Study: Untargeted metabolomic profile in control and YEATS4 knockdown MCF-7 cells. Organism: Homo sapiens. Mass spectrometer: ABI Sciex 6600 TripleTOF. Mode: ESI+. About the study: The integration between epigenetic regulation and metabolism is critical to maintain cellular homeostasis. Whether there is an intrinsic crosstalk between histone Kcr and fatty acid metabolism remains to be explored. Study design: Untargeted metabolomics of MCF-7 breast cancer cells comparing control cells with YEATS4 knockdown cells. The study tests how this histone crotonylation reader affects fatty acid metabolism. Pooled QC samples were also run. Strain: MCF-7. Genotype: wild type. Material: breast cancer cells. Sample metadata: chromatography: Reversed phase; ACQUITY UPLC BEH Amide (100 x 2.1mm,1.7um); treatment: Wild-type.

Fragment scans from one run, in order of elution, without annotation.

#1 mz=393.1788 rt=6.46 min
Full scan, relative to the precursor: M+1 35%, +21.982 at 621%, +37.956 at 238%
70.0665 10
84.0468 15
110.0257 15
126.0581 100
138.0577 15
156.0318 15
173.0603 25
190.0878 20
204.0898 20
376.2677 15

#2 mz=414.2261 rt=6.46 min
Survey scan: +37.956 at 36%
69.0667 25
70.0677 50
126.0596 50
130.0897 50
155.0870 50
203.1573 50
204.0958 50
246.1067 75
264.1176 50
414.2272 100

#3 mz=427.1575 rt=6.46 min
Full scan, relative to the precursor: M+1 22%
62.9360 5
84.0468 16
84.9135 11
97.0269 22
110.0729 16
130.0513 42
136.0652 100
145.0328 16
250.1090 68
298.1058 31

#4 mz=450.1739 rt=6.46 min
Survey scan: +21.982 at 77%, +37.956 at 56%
98.9886 67
102.0574 67
136.0718 67
241.0882 67
250.0934 67
259.1122 100
270.0777 67
293.1331 67
298.1107 67
330.0657 67

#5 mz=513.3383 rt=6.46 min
108.0666 8
112.0888 8
146.9874 8
164.0549 8
177.1160 8
206.0661 24
226.1609 8
468.9878 16
495.3425 24
513.3348 100

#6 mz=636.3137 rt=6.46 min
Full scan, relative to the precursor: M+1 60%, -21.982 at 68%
56.9449 4
132.9165 4
160.9752 4
209.0444 4
223.1928 4
246.1861 4
252.9821 4
513.2743 7
634.4409 7
636.3148 100

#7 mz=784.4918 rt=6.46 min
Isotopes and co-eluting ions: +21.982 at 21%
60.9079 2
65.9104 2
100.8542 2
155.8616 2
228.1711 2
247.1507 2
273.9044 2
315.1834 5
636.3432 7
784.4908 100

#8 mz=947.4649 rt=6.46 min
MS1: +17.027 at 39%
56.0533 17
134.8418 17
188.8034 17
216.8516 50
295.1239 17
315.8799 17
330.0810 34
724.0256 34
725.8192 34
784.4987 100

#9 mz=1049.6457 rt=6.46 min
76.9705 19
200.9558 19
289.9847 19
290.3222 19
304.0608 19
319.2559 19
330.0861 19
947.0461 37
947.4570 75
1049.6547 100

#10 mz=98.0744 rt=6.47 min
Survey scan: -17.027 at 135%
40.0205 40
41.0684 20
42.0359 100
43.0313 17
45.9214 17
47.9655 17
52.0634 17
54.0379 80
56.9682 100
81.0475 20

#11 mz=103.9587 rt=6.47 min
41.0261 5
42.0350 5
43.0165 11
44.0495 64
45.0333 43
58.0660 44
59.0759 11
60.0815 100
62.0550 5
62.9282 5

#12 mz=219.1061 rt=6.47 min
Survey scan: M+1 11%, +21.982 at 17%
44.0495 62
60.0804 7
84.0467 100
85.0249 7
98.9802 7
102.0574 54
110.0640 7
118.9257 7
130.0544 18
148.0661 11

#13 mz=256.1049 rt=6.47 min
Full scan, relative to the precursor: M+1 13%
45.0352 9
54.0038 9
60.0826 17
86.1000 73
89.0604 9
98.9858 9
104.1092 100
125.0046 65
166.0680 17
184.0733 17

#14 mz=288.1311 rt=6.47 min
70.0653 19
88.0395 13
95.0615 13
96.0478 13
97.0684 13
104.1077 13
110.0758 100
124.0417 13
156.0827 100
185.0432 57

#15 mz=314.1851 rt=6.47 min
68.0276 20
70.0677 100
85.0767 20
96.9466 20
110.0758 40
125.0832 20
152.9174 20
171.9730 20
184.0847 20
217.1248 100

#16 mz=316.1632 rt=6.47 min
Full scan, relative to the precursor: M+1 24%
44.0467 4
49.9646 4
55.9166 4
56.0565 4
70.0665 100
72.0818 7
116.0739 11
199.1152 11
201.0972 11
245.1177 7

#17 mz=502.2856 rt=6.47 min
70.0653 14
170.0378 9
245.0649 14
324.0522 9
344.1587 9
368.0340 9
369.0458 9
392.2005 9
415.1973 9
502.2821 100

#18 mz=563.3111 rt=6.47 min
70.0665 14
104.0533 14
129.1058 34
189.1279 14
246.1882 14
258.0726 14
260.1538 20
273.1024 14
377.2442 20
563.3112 100

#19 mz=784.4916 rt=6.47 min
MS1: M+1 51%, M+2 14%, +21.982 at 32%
68.9266 2
97.0712 2
129.0164 2
129.1265 2
182.7904 2
189.1202 2
213.1711 3
240.1442 2
563.3078 3
784.4944 100

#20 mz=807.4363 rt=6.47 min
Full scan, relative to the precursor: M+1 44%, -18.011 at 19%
109.1224 3
129.1122 1
180.2003 1
190.7704 1
359.1667 3
449.2795 3
557.2834 7
670.3876 3
784.5063 16
807.4351 100

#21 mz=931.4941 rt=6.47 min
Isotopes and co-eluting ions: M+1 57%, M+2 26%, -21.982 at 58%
119.0360 2
227.0261 2
227.1998 2
253.8523 2
280.0908 2
293.0872 2
557.2867 5
807.4351 36
807.9304 5
931.4887 100

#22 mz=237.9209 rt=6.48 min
43.0184 8
64.9305 34
69.0655 8
70.0677 8
87.0467 17
126.0596 25
155.8633 100
183.8788 25
211.8824 42
224.8966 17

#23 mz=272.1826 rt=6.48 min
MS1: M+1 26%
70.0653 100
75.0299 18
98.0623 18
116.0724 24
153.0704 24
165.9992 18
175.1278 18
181.9894 18
195.0843 18
213.0952 24

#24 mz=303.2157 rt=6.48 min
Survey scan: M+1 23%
70.0665 15
72.0854 30
84.0815 76
87.0454 15
98.9760 15
102.0545 15
112.1200 15
129.1026 100
130.0929 46
178.0392 30

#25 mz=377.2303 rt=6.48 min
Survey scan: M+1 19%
70.0653 17
74.0640 13
112.0902 13
116.0770 13
158.1013 27
175.1259 65
203.1152 23
259.1597 13
333.1982 35
377.2306 100

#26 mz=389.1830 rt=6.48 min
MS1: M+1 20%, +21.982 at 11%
70.0665 100
84.0815 30
129.0595 23
130.0592 15
159.0800 38
171.1134 23
175.1222 23
199.1112 15
215.1496 15
377.2196 23

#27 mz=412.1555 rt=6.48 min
70.0665 50
152.0740 50
162.0271 50
170.0268 50
216.0927 100
234.1064 75
262.1342 50
291.0865 75
337.1166 50
412.1503 75

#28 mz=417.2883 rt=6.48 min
70.0665 35
76.0106 18
85.1040 35
98.0498 18
113.0640 18
123.0576 18
148.1602 18
189.1704 35
216.0906 35
417.2846 100

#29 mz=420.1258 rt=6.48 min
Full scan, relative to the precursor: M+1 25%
71.0830 67
74.0906 33
76.0204 100
93.0837 33
113.0296 67
123.0763 67
162.0217 67
233.0690 67
273.0699 67
308.1003 67

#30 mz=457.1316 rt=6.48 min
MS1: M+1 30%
70.0677 32
110.0758 48
156.0827 32
201.0713 32
243.0955 32
341.1410 32
359.1427 100
396.1123 48
421.0943 32
439.1201 80

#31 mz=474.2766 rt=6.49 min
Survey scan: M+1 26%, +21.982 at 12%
84.0480 12
101.1098 12
112.0932 12
123.0591 12
129.1026 75
230.1559 31
244.1813 12
263.1545 12
323.1876 25
474.2769 100

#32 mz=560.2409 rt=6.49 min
46.0662 5
136.0684 16
230.1517 11
441.1929 11
474.2708 16
498.2429 11
524.2821 11
542.2805 11
552.1100 11
560.2400 100

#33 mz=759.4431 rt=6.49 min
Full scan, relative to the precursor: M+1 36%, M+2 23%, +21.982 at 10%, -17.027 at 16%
50.9299 4
80.9109 4
85.8888 4
108.9346 4
190.7685 4
370.1427 9
504.1263 9
505.9392 9
560.2533 9
759.4464 100

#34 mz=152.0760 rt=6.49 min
59.0511 20
77.0433 20
79.0584 40
81.0552 20
93.0458 20
94.0748 20
106.0671 40
107.0783 100
108.0914 20
110.0420 40

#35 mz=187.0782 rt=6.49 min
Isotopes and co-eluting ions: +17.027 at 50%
40.9604 33
56.0502 33
70.0677 67
83.0487 33
84.0468 100
88.0224 100
93.0539 33
113.0043 33
124.0778 33
125.0801 33

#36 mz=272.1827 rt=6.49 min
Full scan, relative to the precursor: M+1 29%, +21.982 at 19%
60.0587 13
70.0666 100
75.0299 13
112.0888 33
116.0725 20
140.0830 13
151.0567 13
165.9957 20
168.0189 20
175.1186 20

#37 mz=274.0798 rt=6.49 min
56.0512 24
60.0816 10
84.0481 15
86.0987 20
99.0600 20
102.0574 100
104.1093 62
125.0047 15
180.9899 15
184.0829 15

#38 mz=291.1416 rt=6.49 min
59.0706 29
70.0654 73
71.0499 29
72.0807 29
158.0961 44
172.0007 44
175.1205 100
237.0942 44
273.1212 44
291.1395 44

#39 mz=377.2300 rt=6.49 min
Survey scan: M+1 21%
70.0677 14
115.0874 12
157.1010 17
158.0961 37
175.1242 90
203.1113 17
259.1553 20
333.2035 90
342.1933 15
377.2281 100

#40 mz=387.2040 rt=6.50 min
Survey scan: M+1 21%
70.0677 92
136.0636 28
141.1061 44
169.1028 100
173.0973 21
175.1242 35
201.0994 89
298.1521 21
316.1574 21
377.2254 35

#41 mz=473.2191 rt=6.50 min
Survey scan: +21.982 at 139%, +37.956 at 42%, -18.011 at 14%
126.0581 19
141.1078 10
156.0810 15
166.0645 10
201.0934 10
204.0919 15
235.0903 19
252.1201 19
253.1029 100
270.1264 69

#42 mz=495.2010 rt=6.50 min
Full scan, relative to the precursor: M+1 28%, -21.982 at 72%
123.0577 8
156.0793 4
238.0950 4
243.1066 10
252.1223 4
275.0943 8
340.1219 6
358.1396 56
375.1510 10
495.2051 100

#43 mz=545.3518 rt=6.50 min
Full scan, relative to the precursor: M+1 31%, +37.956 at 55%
129.1075 12
260.2084 12
268.1505 12
284.1606 12
346.0413 12
347.2397 17
358.1423 17
495.2019 23
527.3408 29
545.3517 100

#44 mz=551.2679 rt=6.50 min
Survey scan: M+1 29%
158.9259 2
167.9716 2
289.0570 4
299.1600 4
303.0594 4
422.2316 7
432.8759 4
436.2097 4
545.3649 7
551.2719 100

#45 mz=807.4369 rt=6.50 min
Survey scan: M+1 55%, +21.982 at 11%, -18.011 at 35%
85.9762 2
138.0874 2
140.1811 2
359.1803 4
449.2679 4
551.2653 11
557.2772 17
670.3736 4
804.9417 4
807.4277 100

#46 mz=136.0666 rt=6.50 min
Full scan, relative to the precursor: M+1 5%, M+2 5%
55.0301 6
65.0155 7
67.0310 7
82.0413 4
92.0291 23
94.0435 17
109.0550 7
119.0392 100
136.0669 32

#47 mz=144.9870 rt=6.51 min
62.9305 100
103.9573 10
131.9655 10

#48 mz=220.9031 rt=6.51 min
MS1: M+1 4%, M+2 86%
62.9294 66
88.0250 33
103.9573 22
131.9655 22
151.8644 100
179.8705 22
187.0945 22
189.0990 55
204.1240 33
207.8819 22

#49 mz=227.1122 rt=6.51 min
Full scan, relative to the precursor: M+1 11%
51.0222 13
70.0654 52
83.0654 13
84.0455 100
88.0408 26
96.0796 26
108.0462 26
110.0759 26
116.0725 39
125.0974 26

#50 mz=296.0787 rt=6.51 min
46.0663 62
57.0722 25
76.0204 25
83.0641 25
86.0987 50
87.0481 38
103.0408 25
104.1136 100
152.9523 38
219.0073 38

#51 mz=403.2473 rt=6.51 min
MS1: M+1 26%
70.0654 100
86.1052 33
102.0546 33
116.0725 49
158.1014 33
175.1260 87
201.1353 49
274.1976 49
288.1235 49
403.2489 65

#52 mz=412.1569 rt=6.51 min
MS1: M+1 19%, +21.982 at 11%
70.0689 33
84.0442 33
114.0570 33
122.0868 33
124.0762 33
162.0272 50
216.0949 100
234.1109 66
245.0673 50
291.0795 50

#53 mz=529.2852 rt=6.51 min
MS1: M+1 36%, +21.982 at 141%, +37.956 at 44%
70.0677 12
143.0913 6
169.1009 20
219.1092 6
240.1443 6
311.1942 9
316.1599 100
382.2343 6
387.2015 15
389.2201 6

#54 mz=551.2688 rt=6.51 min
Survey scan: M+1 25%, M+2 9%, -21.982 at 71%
86.1013 1
111.0112 1
132.0123 1
144.1912 1
316.1774 3
376.2161 3
422.2258 7
529.3306 3
533.2665 4
551.2653 100

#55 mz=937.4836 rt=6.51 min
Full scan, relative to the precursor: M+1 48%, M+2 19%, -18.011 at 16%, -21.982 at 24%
106.9388 2
122.9096 2
131.9510 2
143.9314 2
186.9119 2
216.1404 2
344.7406 5
356.0575 5
551.2653 25
937.4739 100

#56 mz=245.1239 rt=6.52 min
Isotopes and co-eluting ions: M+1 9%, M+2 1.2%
70.0677 100

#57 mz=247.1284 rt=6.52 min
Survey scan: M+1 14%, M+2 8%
70.0677 100
71.0700 9
136.0619 5

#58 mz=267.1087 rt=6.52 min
70.0677 34
74.0604 34
110.0758 34
122.0742 100
123.0856 34
124.0088 34
137.0670 34
146.0500 34
152.0358 34
155.1255 34

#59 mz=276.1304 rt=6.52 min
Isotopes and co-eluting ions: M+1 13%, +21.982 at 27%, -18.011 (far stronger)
44.0495 78
84.0467 100
100.0794 11
102.0602 15
116.0784 15
130.0544 33
142.0508 19
147.0725 19
155.0904 15
156.0686 15

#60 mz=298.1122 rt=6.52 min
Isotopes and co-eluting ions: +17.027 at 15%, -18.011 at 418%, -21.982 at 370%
61.0088 50
84.0454 75
111.0733 50
136.0717 100
193.1244 75
227.0726 50
239.1238 100
253.0826 50
280.1002 50
298.1081 75

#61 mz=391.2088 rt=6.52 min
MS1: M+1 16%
57.0722 9
60.0445 18
70.0665 18
116.0739 14
149.0287 89
158.0977 18
175.1296 23
245.1375 41
373.2042 18
391.2130 100

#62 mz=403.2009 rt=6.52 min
70.0665 100
141.0709 40
149.0236 40
155.0817 40
158.0959 60
159.0835 40
175.1315 40
274.1997 40
288.1304 40
391.2130 60

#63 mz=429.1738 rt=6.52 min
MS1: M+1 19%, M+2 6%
122.0742 100
156.0633 30
179.0570 8
199.0755 4
233.0646 3
300.1255 38
308.1027 10
372.1461 4
412.1559 4
429.1729 72

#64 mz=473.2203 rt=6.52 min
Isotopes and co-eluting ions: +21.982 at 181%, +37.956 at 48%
122.0742 92
126.0596 21
156.0633 21
235.0879 21
252.1199 33
253.1027 59
270.1261 69
300.1231 32
308.1027 21
429.1613 100

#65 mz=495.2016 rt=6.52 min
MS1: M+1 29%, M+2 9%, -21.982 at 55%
70.0677 7
123.0544 7
226.0742 7
238.0883 11
243.0998 18
245.1265 14
275.0917 11
358.1340 100
375.1507 14
477.1980 11

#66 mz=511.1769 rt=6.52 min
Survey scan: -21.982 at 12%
79.9329 8
80.9337 8
88.0210 8
94.0911 8
164.0134 8
178.0504 8
358.1287 16
374.1116 23
495.2140 31
511.1811 100

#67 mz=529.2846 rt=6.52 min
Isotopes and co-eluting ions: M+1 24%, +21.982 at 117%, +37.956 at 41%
70.0665 18
169.1008 20
214.1283 7
219.1069 7
268.1433 7
311.1816 7
316.1671 100
374.0681 11
387.2011 18
511.1716 14

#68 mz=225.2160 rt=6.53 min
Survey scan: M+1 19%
70.0677 23
82.0692 12
83.0000 17
96.0836 100
101.0094 12
111.0082 12
122.1006 12
139.1314 12
155.8597 12
177.1814 12

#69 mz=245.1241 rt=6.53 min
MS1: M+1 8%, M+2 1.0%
70.0677 100

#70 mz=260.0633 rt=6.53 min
70.0677 100
84.0454 3
88.0394 6
98.9871 11
104.1106 3

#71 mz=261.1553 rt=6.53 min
58.0649 13
89.0471 13
98.9871 20
100.0808 13
104.1106 13
106.1133 13
110.0729 13
173.9932 20
215.1434 100
261.1544 79

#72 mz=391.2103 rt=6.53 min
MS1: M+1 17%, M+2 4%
60.0445 16
70.0665 16
112.0902 15
130.0656 14
149.0287 38
158.0942 56
175.1240 57
245.1287 42
373.1934 18
391.2102 100

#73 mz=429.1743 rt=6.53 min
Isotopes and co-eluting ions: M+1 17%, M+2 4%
122.0758 100
156.0651 30
179.0513 8
199.0775 4
233.0689 3
300.1255 38
308.1052 14
411.1579 3
412.1388 4
429.1758 74

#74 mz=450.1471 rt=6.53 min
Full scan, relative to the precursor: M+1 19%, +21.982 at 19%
122.0758 37
126.0233 69
145.0496 20
156.0668 27
199.0735 27
234.0505 27
252.0663 37
270.0730 34
300.1231 44
429.1787 100

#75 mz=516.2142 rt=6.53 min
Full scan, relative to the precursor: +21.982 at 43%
55.0863 5
67.9720 5
168.0388 19
206.0660 9
270.0730 9
369.0376 9
415.1543 23
472.2895 9
498.1864 9
516.2170 100

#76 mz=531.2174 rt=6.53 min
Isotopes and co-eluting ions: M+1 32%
82.0590 9
101.8658 9
118.9992 9
140.0213 9
146.9958 9
168.0188 9
327.1333 100
398.0305 19
401.0503 19
516.2138 28

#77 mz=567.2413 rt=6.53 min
179.0570 13
213.1321 13
233.0625 13
243.0516 13
245.1243 13
291.0217 13
308.1003 13
310.1833 13
383.1769 13
567.2371 100

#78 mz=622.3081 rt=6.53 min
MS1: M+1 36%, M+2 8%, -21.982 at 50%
40.9640 1
79.0421 1
180.0947 2
181.0843 1
211.9478 1
220.7555 1
493.2613 2
567.2405 3
604.2938 2
622.3078 100

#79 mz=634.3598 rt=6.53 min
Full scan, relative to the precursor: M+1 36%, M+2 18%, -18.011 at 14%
130.8843 3
158.9045 3
160.0901 3
163.8389 3
258.1267 7
400.2401 7
514.3221 14
563.9817 7
622.3148 45
634.3556 100

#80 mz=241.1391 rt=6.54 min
54.9842 3
56.9629 3
84.0365 3
96.0699 5
98.9774 100
109.0828 14
124.0918 5
126.1069 5
135.0572 5
153.0704 8

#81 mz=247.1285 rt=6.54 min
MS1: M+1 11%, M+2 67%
41.0405 3
44.0485 3
60.0586 3
70.0677 100
71.0736 27
72.0735 4
84.0841 3
98.9802 3
116.0709 3
136.0668 14

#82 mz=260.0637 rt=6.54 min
42.0368 5
46.0662 7
60.0499 5
70.0689 26
84.0468 5
88.0421 85
98.9872 100
104.1092 9
115.0888 9
129.1042 7

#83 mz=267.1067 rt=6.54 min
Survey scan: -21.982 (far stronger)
54.0741 33
88.0408 67
98.9816 67
100.9897 33
104.1178 33
115.0919 67
122.0820 100
146.0517 100
152.0359 67
170.0562 67

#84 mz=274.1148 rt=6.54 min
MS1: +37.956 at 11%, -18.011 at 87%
56.0502 10
84.0468 100
86.0987 10
99.0557 90
102.0588 17
104.1092 17
130.0545 20
145.0700 14
153.0721 14
199.0835 14

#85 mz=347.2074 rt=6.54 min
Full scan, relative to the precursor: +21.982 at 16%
60.0478 13
72.0830 13
84.0816 47
99.0613 13
102.0545 13
111.0911 13
115.0391 13
129.1074 100
130.0545 19
153.1052 13

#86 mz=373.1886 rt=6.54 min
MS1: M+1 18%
70.0665 100
84.0841 45
116.0724 9
127.0937 18
129.1074 79
130.0593 9
148.0661 13
155.0870 22
226.1271 13
276.1207 13

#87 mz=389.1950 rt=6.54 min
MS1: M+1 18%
70.0665 41
88.0408 21
100.0414 14
112.0903 21
115.0919 13
116.0755 23
158.0995 28
175.1222 65
273.1303 16
389.1977 100

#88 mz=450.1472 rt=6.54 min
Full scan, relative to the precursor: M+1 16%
112.0918 23
126.0217 69
158.1013 34
168.0407 23
175.1259 100
234.0484 23
252.0620 23
270.0754 57
273.1187 23
389.2005 64

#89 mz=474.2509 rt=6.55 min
70.0677 16
129.1074 20
215.1249 16
244.1704 12
255.1235 12
263.1500 12
323.1902 12
387.1681 12
417.2273 12
474.2524 100

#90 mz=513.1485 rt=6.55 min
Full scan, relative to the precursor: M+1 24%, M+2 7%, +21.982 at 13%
104.1106 21
136.0701 14
184.0828 35
206.0641 35
250.1045 35
264.0536 100
360.0756 46
378.0854 21
474.2555 28
513.1437 56

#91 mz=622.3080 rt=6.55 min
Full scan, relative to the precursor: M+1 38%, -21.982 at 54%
48.9929 1
187.0752 1
198.9308 1
206.0580 1
250.1023 1
264.0536 1
475.2568 1
493.2583 3
620.3777 1
622.3150 100

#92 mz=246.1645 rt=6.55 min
44.0513 2
60.0576 5
70.0665 100
71.0712 37
112.0873 3
114.0719 2
115.0919 2
116.0770 11
158.0995 11
175.1278 13

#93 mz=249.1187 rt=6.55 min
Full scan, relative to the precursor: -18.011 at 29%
56.0502 14
60.0586 7
70.0653 26
71.0747 10
74.0616 59
84.0468 100
102.0545 43
120.0717 14
130.0496 10
140.0729 20

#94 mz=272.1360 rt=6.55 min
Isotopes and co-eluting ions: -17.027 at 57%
70.0653 62
74.0616 12
75.0287 12
84.0493 18
97.0795 100
98.0623 12
112.0873 23
116.0739 18
125.0753 45
175.1222 18

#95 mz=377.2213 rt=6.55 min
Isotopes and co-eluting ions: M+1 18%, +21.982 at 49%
74.0628 100
84.0828 84
129.1074 71
130.0865 56
147.1186 94
175.1278 21
248.1680 53
282.1574 34
359.2120 26
377.2252 63

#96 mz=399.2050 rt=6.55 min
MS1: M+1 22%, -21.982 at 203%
70.0665 47
97.0282 9
102.0574 21
116.0755 23
136.0652 13
155.0870 100
227.1087 30
250.1023 16
256.1369 23
284.1320 54

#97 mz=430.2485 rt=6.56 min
70.0665 15
122.0774 62
123.0810 45
129.1058 86
155.0905 15
186.1326 100
267.1525 15
297.1747 34
300.1256 24
301.1247 48

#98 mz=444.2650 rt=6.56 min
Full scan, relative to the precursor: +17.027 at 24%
84.0828 16
129.1058 100
186.1287 11
200.1458 22
297.1747 11
346.0515 11
347.2552 11
404.8448 11
430.1664 16
444.2713 16

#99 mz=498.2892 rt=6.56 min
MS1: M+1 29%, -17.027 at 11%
70.0689 8
85.9279 8
95.1026 8
213.1362 16
244.9286 16
286.1634 40
348.1881 16
352.0695 16
401.2334 16
498.2901 100

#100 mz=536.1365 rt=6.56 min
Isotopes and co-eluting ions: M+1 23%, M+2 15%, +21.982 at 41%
243.0561 30
258.0681 58
260.0791 100
281.0536 90
333.0802 78
358.0703 75
386.0545 30
415.0456 52
433.1008 83
461.1020 41

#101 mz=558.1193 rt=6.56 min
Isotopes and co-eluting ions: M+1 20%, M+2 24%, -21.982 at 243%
179.0552 9
180.0928 14
248.0706 9
260.0745 9
281.0513 9
314.0317 14
333.0340 9
404.0873 9
458.0981 24
558.1165 100

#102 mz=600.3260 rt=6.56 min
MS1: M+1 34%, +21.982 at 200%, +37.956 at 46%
141.1111 5
169.1045 7
214.1243 16
257.1703 7
285.1729 7
316.1572 100
382.2313 7
387.2040 9
453.2801 7
600.3310 27

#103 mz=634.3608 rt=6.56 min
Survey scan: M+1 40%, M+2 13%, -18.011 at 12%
45.9252 3
49.0293 3
85.9279 3
112.0724 3
179.8685 3
185.1637 3
316.1647 14
514.3254 7
600.3207 7
634.3664 100

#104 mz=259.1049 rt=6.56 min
60.0858 10
86.0986 43
87.1030 27
104.1091 95
105.1139 100
125.0014 41
126.0075 20
172.0024 32
184.0808 15
185.0833 28

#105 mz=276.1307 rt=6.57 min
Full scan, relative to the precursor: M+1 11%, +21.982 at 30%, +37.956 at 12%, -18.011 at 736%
44.0504 11
83.0640 15
84.0454 100
101.0744 10
102.0587 6
129.0674 5
130.0576 23
148.0678 6
167.0874 5
258.1176 10

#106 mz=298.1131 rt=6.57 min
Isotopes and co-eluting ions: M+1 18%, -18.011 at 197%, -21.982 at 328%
57.0701 40
80.0498 40
83.0640 40
84.0441 40
130.0496 60
136.0667 80
151.0566 60
193.1165 60
239.1259 60
298.1154 100

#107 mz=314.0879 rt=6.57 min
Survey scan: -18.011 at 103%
45.0475 50
52.0614 50
59.0705 50
70.0641 50
73.9455 50
89.8872 50
97.0268 50
99.8573 100
136.0651 100
269.1568 100

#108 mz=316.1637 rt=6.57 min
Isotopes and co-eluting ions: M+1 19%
70.0665 100
84.0480 3
109.9947 3
141.1060 24
148.0661 6
153.0634 3
169.1081 4
219.1048 6

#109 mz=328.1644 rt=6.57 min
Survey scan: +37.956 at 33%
70.0688 100
88.0394 13
89.0617 8
116.0724 13
125.0753 13
185.1004 21
196.0788 17
213.1361 21
293.1281 17
310.0570 17

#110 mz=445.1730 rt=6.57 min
70.0688 20
84.0854 8
129.1089 20
130.1121 12
143.0374 8
201.1550 8
243.1107 12
325.1232 16
432.8578 12
445.1720 100

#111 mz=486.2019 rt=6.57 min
86.0986 20
129.1009 20
226.0784 20
258.1176 40
272.1857 20
331.1336 20
353.0933 20
364.0947 20
366.1652 20
486.2045 100

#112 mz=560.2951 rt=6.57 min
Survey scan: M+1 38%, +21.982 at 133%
77.9600 18
136.0667 18
147.0878 18
186.0865 27
203.1211 18
314.1586 36
348.0804 36
396.1989 27
413.2379 36
560.3030 100

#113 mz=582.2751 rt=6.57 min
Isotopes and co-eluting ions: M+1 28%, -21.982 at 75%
54.0472 33
122.8472 33
177.0392 67
267.7913 67
378.7851 67
391.0851 67
445.1187 67
520.1422 67
560.1234 67
560.2764 100

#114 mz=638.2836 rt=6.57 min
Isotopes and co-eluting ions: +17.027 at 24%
41.0243 4
42.9842 4
69.9630 4
86.0934 4
221.1754 7
330.0859 21
331.0901 11
511.9153 7
582.2770 15
638.2905 100

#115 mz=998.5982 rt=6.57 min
53.0711 2
151.1568 2
253.0088 2
286.9745 2
310.3738 2
330.0884 5
388.3994 2
389.0672 2
638.2870 10
998.6115 100

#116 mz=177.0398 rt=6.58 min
43.0211 19
46.0309 6
50.8978 6
70.0665 100
71.0700 86
74.0253 67
85.0456 19
88.0473 19
114.0779 52
134.1067 12

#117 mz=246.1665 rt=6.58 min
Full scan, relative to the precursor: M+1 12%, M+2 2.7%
44.0513 9
60.0575 15
70.0665 100
71.0700 12
72.0460 3
112.0872 11
114.0719 4
116.0724 23
158.0977 11
175.1221 23

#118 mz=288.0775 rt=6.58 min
60.0455 5
70.0665 100
76.0216 5
83.0640 10
110.0728 53
116.0724 15
156.0791 39
158.0977 10
185.0469 53
242.0753 10
